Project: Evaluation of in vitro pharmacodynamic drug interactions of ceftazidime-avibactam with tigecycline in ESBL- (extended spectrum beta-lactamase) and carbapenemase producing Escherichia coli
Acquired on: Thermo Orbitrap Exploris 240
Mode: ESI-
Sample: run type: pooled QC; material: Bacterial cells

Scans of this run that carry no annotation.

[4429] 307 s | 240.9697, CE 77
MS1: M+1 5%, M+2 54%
{"productMz": [59.0139], "height": [100]}

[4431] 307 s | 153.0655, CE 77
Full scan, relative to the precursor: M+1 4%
{"productMz": [153.0655, 109.0756, 86.1077, 41.9987], "height": [74, 100, 56, 90]}

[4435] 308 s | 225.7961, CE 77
{"productMz": [225.7958, 127.8974, 125.9000, 123.9023], "height": [29, 26, 100, 26]}

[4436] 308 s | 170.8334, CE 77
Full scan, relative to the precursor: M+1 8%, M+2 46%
{"productMz": [170.8333, 154.0694, 121.8900, 47.9883], "height": [100, 59, 13, 12]}

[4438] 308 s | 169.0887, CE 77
{"productMz": [169.0887, 152.0620, 72.0091, 64.9078], "height": [62, 100, 44, 17]}

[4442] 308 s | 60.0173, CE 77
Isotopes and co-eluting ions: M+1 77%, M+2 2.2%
{"productMz": [60.0173], "height": [100]}

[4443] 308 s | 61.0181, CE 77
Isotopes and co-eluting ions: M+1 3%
{"productMz": [61.0182], "height": [100]}

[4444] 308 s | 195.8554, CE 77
{"productMz": [61.9885], "height": [100]}

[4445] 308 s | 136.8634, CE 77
{"productMz": [136.8630, 90.0957, 88.0804], "height": [100, 11, 7]}

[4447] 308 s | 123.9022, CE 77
{"productMz": [123.9023, 82.0418, 52.7662, 47.5524, 45.2742, 41.5099, 41.0145, 40.5599], "height": [100, 4, 3, 3, 4, 4, 4, 4]}

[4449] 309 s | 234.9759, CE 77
{"productMz": [190.1543, 147.8807, 137.1048, 136.8625, 134.8658, 131.9730, 59.0139], "height": [9, 10, 100, 20, 39, 9, 82]}

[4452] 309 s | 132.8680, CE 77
{"productMz": [132.8681, 132.8419], "height": [100, 1]}

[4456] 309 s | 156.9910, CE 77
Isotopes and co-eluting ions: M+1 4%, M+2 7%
{"productMz": [112.9226, 93.0234, 59.0140], "height": [34, 10, 100]}

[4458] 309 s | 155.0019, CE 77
{"productMz": [64.3069, 48.5693, 42.9657], "height": [82, 74, 100]}

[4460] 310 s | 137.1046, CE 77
{"productMz": [137.1048, 90.0959, 46.0016], "height": [100, 1, 1]}

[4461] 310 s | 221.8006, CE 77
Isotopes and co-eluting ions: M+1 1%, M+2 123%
{"productMz": [221.8004, 123.9022, 61.9885], "height": [13, 100, 12]}

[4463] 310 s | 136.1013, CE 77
{"productMz": [136.1012, 132.6345, 114.4315, 64.2202], "height": [100, 3, 2, 2]}

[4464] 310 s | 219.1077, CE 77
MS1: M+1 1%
{"productMz": [137.1048, 59.0140], "height": [100, 5]}

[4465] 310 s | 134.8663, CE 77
{"productMz": [135.0985, 135.0443, 134.8937, 134.8656], "height": [1, 1, 2, 100]}

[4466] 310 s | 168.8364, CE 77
{"productMz": [168.8363, 152.0630, 72.0094, 51.9768], "height": [100, 51, 23, 20]}

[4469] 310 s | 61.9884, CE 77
{"productMz": [61.9885, 45.9935], "height": [100, 6]}

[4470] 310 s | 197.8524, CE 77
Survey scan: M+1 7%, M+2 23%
{"productMz": [61.9885], "height": [100]}

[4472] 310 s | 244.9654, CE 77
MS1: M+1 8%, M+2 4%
{"productMz": [163.6473, 121.6204, 79.1257, 59.0140, 54.1885, 52.6022, 50.1615], "height": [7, 7, 7, 100, 7, 7, 6]}

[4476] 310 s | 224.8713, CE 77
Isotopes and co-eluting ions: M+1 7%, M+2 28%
{"productMz": [153.6537, 121.3167, 81.3747, 61.9884, 56.7889], "height": [8, 7, 7, 100, 7]}

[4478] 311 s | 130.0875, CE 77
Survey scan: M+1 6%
{"productMz": [130.0876, 84.0819], "height": [100, 1]}

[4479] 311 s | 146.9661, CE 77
{"productMz": [61.9885, 45.9936], "height": [100, 4]}

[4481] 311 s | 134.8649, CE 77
{"productMz": [135.0983, 135.0314, 134.8938, 134.8656], "height": [1, 1, 2, 100]}

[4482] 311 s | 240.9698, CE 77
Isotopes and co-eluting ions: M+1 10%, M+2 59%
{"productMz": [59.0139], "height": [100]}

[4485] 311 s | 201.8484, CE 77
{"productMz": [119.9883, 61.9885, 59.0141, 45.9936], "height": [5, 100, 12, 7]}

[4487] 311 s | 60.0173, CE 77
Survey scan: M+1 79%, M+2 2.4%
{"productMz": [60.0173], "height": [100]}
